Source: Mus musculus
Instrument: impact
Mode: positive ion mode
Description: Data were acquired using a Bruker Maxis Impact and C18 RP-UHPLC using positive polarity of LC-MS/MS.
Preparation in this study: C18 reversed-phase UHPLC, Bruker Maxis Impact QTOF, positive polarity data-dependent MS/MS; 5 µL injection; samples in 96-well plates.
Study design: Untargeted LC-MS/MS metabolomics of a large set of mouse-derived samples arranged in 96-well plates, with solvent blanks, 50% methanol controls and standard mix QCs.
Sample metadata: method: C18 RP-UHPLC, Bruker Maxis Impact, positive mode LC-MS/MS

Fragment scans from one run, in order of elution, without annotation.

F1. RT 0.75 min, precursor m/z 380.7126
mass | RA
329.145 | 2
260.196 | 2
258.105 | 2
253.073 | 4
252.071 | 100
240.097 | 2
234.060 | 15
206.065 | 12
201.084 | 3
192.049 | 16
188.054 | 16
173.091 | 5
162.075 | 24
155.080 | 3
148.060 | 3
147.111 | 4
145.095 | 6
136.060 | 14
129.101 | 2
129.064 | 2
101.069 | 2
84.044 | 2

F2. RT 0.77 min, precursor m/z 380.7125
mass | RA
329.145 | 3
260.196 | 5
253.073 | 4
252.071 | 100
240.098 | 3
234.059 | 15
206.065 | 12
201.085 | 4
192.050 | 21
188.055 | 17
173.090 | 9
162.076 | 28
155.079 | 4
147.110 | 7
145.095 | 10
136.059 | 14
130.084 | 4
129.100 | 3
129.063 | 4
101.070 | 4
100.075 | 3
84.044 | 3

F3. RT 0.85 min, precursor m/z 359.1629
mass | RA
265.118 | 10
262.149 | 4
247.106 | 3
245.123 | 5
223.105 | 3
220.094 | 5
202.088 | 5
175.116 | 11
158.088 | 6
157.096 | 2
138.079 | 3
137.077 | 11
136.073 | 100
130.061 | 5
119.048 | 13
116.070 | 4
115.086 | 4
102.054 | 3
91.055 | 7
84.080 | 4

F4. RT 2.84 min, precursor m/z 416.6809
mass | RA
392.142 | 3
278.152 | 11
251.118 | 5
245.076 | 17
218.083 | 4
217.080 | 21
203.115 | 4
181.058 | 6
159.090 | 10
147.111 | 17
147.041 | 4
137.076 | 8
136.074 | 100
130.083 | 12
129.100 | 8
121.083 | 5
120.079 | 45
120.051 | 3
119.048 | 18
110.069 | 3
91.053 | 6
84.080 | 9

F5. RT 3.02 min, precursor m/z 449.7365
mass | RA
446.262 | 11
428.250 | 5
393.206 | 6
331.201 | 5
282.143 | 4
248.160 | 7
240.128 | 4
230.155 | 4
207.111 | 8
202.082 | 4
199.107 | 5
191.118 | 8
187.146 | 6
181.095 | 7
171.109 | 5
147.111 | 10
130.085 | 6
129.099 | 7
121.083 | 6
120.079 | 100
110.070 | 4
86.095 | 4

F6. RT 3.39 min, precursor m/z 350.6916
mass | RA
342.158 | 5
308.165 | 5
290.157 | 4
249.050 | 8
196.088 | 5
195.086 | 42
179.061 | 6
178.131 | 7
178.059 | 20
177.100 | 12
167.091 | 39
155.085 | 4
150.063 | 5
134.064 | 4
130.049 | 5
122.069 | 12
121.083 | 11
120.079 | 100
110.071 | 22
103.052 | 5
86.095 | 12

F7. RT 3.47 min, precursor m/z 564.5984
mass | RA
497.214 | 14
482.717 | 13
382.186 | 11
298.175 | 13
285.132 | 13
265.118 | 23
238.126 | 23
237.121 | 100
235.116 | 34
229.153 | 14
229.114 | 20
225.096 | 28
207.121 | 20
198.086 | 11
192.101 | 10
166.058 | 18
159.088 | 11
136.074 | 45
130.062 | 11
120.079 | 28
118.083 | 16
110.069 | 73

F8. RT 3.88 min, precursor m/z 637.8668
mass | RA
590.305 | 9
425.714 | 6
387.196 | 8
362.205 | 6
344.183 | 18
327.244 | 8
326.243 | 33
312.228 | 7
286.149 | 6
284.138 | 11
256.142 | 11
228.178 | 10
227.173 | 100
213.160 | 10
200.183 | 8
199.179 | 65
199.143 | 13
185.163 | 6
175.117 | 11
171.148 | 14
136.074 | 18
86.096 | 20

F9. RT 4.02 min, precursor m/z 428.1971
mass | RA
378.131 | 11
333.098 | 4
245.092 | 4
235.107 | 8
231.060 | 19
230.131 | 3
219.110 | 4
203.064 | 10
185.054 | 12
143.041 | 4
132.100 | 5
121.083 | 14
120.079 | 100
103.053 | 3
88.039 | 5
84.043 | 7

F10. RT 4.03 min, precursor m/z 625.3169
mass | RA
623.032 | 27
622.029 | 100
558.015 | 4
541.009 | 2
540.005 | 12
477.989 | 5
475.992 | 3
455.986 | 2
415.971 | 2
413.975 | 2
393.969 | 3
351.959 | 1
331.952 | 1

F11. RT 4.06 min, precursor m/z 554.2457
mass | RA
554.245 | 100
546.233 | 1
545.745 | 1
545.238 | 2
540.219 | 1
538.238 | 2
537.237 | 10
536.236 | 25
519.224 | 1
518.226 | 6
506.224 | 1
500.211 | 2
279.170 | 1
278.123 | 1
277.119 | 3
250.128 | 1
249.121 | 5
215.140 | 1
120.079 | 5
86.094 | 1

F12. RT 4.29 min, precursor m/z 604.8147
mass | RA
504.282 | 8
391.196 | 8
385.206 | 4
362.169 | 5
344.179 | 7
309.143 | 8
276.169 | 12
244.127 | 10
230.154 | 17
229.153 | 100
229.116 | 8
215.099 | 15
201.122 | 5
188.110 | 5
187.106 | 50
185.093 | 7
183.147 | 6
142.085 | 4
129.100 | 19
127.086 | 6
120.079 | 27
70.065 | 12

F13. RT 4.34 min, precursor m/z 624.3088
mass | RA
622.029 | 100
558.016 | 4
541.009 | 1
540.005 | 12
477.988 | 5
475.992 | 3
455.986 | 2
415.972 | 2
413.976 | 2
393.969 | 2
331.953 | 1

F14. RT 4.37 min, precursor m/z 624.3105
mass | RA
622.029 | 100
558.017 | 4
541.008 | 1
540.005 | 11
477.989 | 5
475.992 | 3
455.986 | 2
415.970 | 1
413.975 | 1
393.970 | 3
331.952 | 1

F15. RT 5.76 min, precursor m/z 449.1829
mass | RA
449.186 | 100

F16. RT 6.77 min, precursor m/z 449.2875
mass | RA
449.287 | 100
419.177 | 10
401.165 | 4
383.151 | 4

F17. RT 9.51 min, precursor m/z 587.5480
mass | RA
587.547 | 100
558.015 | 11
